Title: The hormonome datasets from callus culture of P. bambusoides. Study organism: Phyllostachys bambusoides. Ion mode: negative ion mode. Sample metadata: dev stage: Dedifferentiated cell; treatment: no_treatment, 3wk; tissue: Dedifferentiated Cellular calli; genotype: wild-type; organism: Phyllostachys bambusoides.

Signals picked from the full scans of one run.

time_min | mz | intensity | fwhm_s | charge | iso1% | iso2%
6.12 | 291.091 | 2.0e5 | 9 | - | - | -
6.14 | 289.024 | 3.2e3 | 4 | - | - | -
6.19 | 289.166 | 4.6e6 | 4 | - | - | -
6.19 | 291.181 | 4.4e5 | 5 | - | - | -
6.19 | 291.172 | 7.7e4 | 4 | - | - | -
6.26 | 290.988 | 1.8e3 | 12 | - | - | -
6.28 | 291.196 | 3.6e3 | 10 | - | - | -
6.30 | 291.099 | 1.6e4 | 10 | - | - | -
6.30 | 289.025 | 2.9e3 | 3 | - | - | -
6.32 | 291.163 | 4.0e3 | 4 | - | - | -
6.33 | 291.050 | 3.2e3 | 4 | - | - | -
6.35 | 289.076 | 2.0e4 | 6 | - | - | -
6.36 | 289.113 | 5.0e3 | 7 | - | - | -
6.37 | 289.060 | 5.9e3 | 6 | - | - | -
6.38 | 291.181 | 1.7e5 | 6 | - | - | -
6.41 | 291.074 | 2.7e3 | 2 | - | - | -
6.41 | 289.120 | 4.4e4 | 5 | - | - | -
6.43 | 289.084 | 5.8e3 | 21 | - | - | -
6.44 | 289.051 | 5.4e3 | 8 | - | - | -
6.46 | 291.135 | 8.5e4 | 5 | - | - | -
6.47 | 291.091 | 6.6e5 | 5 | - | - | -
6.50 | 289.130 | 2.7e5 | 6 | - | - | -
6.51 | 291.127 | 1.1e3 | 4 | - | - | -
6.54 | 290.988 | 1.6e3 | 10 | - | - | -
6.57 | 289.139 | 2.2e3 | 3 | - | - | -
6.59 | 291.181 | 1.7e5 | 4 | - | - | -
6.59 | 291.108 | 3.7e4 | 16 | - | - | -
6.60 | 289.039 | 3.3e3 | 6 | - | - | -
6.61 | 291.171 | 2.2e4 | 12 | - | - | -
6.63 | 289.166 | 1.3e6 | 16 | - | - | -
6.69 | 289.130 | 2.0e5 | 7 | - | - | -
6.69 | 291.126 | 1.3e3 | 3 | - | - | -
6.71 | 290.988 | 1.9e3 | 10 | - | - | -
6.73 | 289.105 | 2.9e3 | 2 | - | - | -
6.73 | 291.036 | 1.4e3 | 2 | - | - | -
6.74 | 289.024 | 1.8e3 | 4 | - | - | -
6.76 | 291.181 | 1.4e5 | 6 | - | - | -
6.78 | 289.049 | 1.5e3 | 4 | - | - | -
6.84 | 291.052 | 2.3e3 | 5 | - | - | -
6.88 | 291.096 | 8.3e5 | 5 | - | - | -
6.89 | 289.049 | 2.0e3 | 4 | - | - | -
6.90 | 291.181 | 1.2e5 | 5 | - | - | -
6.91 | 289.083 | 9.8e3 | 6 | - | - | -
6.91 | 289.183 | 9.5e3 | 6 | - | - | -
6.93 | 291.053 | 2.8e3 | 5 | - | - | -
6.93 | 289.179 | 6.7e3 | 5 | - | - | -
6.95 | 291.145 | 1.7e5 | 6 | - | - | -
6.96 | 289.105 | 3.9e3 | 6 | - | - | -
6.98 | 289.049 | 2.2e3 | 6 | - | - | -
6.99 | 291.008 | 1.3e3 | 3 | - | - | -
7.00 | 289.012 | 6.4e3 | 51 | - | - | -
7.02 | 291.181 | 1.4e5 | 5 | - | - | -
7.04 | 291.171 | 3.5e4 | 6 | - | - | -
7.04 | 291.071 | 9.1e3 | 7 | - | - | -
7.05 | 289.166 | 2.0e6 | 6 | - | - | -
7.08 | 291.135 | 3.0e5 | 18 | - | - | -
7.10 | 289.092 | 2.7e5 | 5 | - | - | -
7.11 | 291.109 | 3.2e4 | 8 | - | - | -
7.13 | 289.144 | 1.3e3 | 3 | - | - | -
7.15 | 291.160 | 1.6e3 | 5 | - | - | -
7.17 | 289.202 | 1.1e3 | 2 | - | - | -
7.19 | 291.091 | 7.5e4 | 8 | - | - | -
7.19 | 289.109 | 3.1e3 | 4 | - | - | -
7.22 | 291.145 | 2.9e5 | 5 | - | - | -
7.26 | 291.171 | 4.6e4 | 5 | - | - | -
7.26 | 289.166 | 2.9e6 | 5 | - | - | -
7.28 | 291.099 | 2.8e4 | 6 | - | - | -
7.29 | 291.051 | 3.9e3 | 15 | - | - | -
7.29 | 289.062 | 1.5e4 | 24 | - | - | -
7.31 | 289.103 | 3.1e3 | 3 | - | - | -
7.37 | 291.160 | 2.1e3 | 4 | - | - | -
7.38 | 289.121 | 1.5e4 | 5 | - | - | -
7.39 | 290.988 | 1.7e3 | 8 | - | - | -
7.40 | 289.152 | 2.5e3 | 5 | - | - | -
7.41 | 289.086 | 4.1e3 | 3 | - | - | -
7.44 | 291.160 | 1.7e3 | 4 | - | - | -
7.47 | 291.145 | 9.4e4 | 6 | - | - | -
7.47 | 289.130 | 3.2e5 | 7 | - | - | -
7.49 | 291.091 | 7.5e4 | 4 | - | - | -
7.52 | 137.097 | 7.0e2 | 2 | - | - | -
7.55 | 137.052 | 4.6e3 | 4 | - | - | -
7.55 | 141.056 | 2.0e4 | 10 | - | - | -
7.55 | 141.092 | 1.3e4 | 6 | - | - | -
7.56 | 136.991 | 3.2e3 | 5 | - | - | -
7.56 | 137.004 | 2.7e3 | 4 | - | - | -
7.62 | 141.019 | 2.0e4 | 71 | - | - | -
7.64 | 140.986 | 4.7e4 | 10 | - | - | -
7.65 | 136.991 | 3.9e3 | 15 | - | - | -
7.66 | 137.020 | 2.5e4 | 6 | - | - | -
7.66 | 137.004 | 3.4e3 | 40 | - | - | -
7.67 | 141.031 | 4.4e3 | 30 | - | - | -
7.72 | 137.044 | 1.4e3 | 9 | - | - | -
7.72 | 141.017 | 4.7e4 | 71 | - | - | -
7.75 | 137.036 | 3.2e3 | 22 | - | - | -
7.75 | 140.994 | 7.6e2 | 5 | - | - | -
7.77 | 137.097 | 1.3e3 | 5 | - | - | -
7.79 | 140.986 | 4.9e4 | 8 | - | - | -
7.83 | 137.024 | 1.7e5 | 21 | - | - | -
7.83 | 140.986 | 5.1e4 | 11 | - | - | -
7.86 | 137.044 | 1.2e3 | 11 | - | - | -
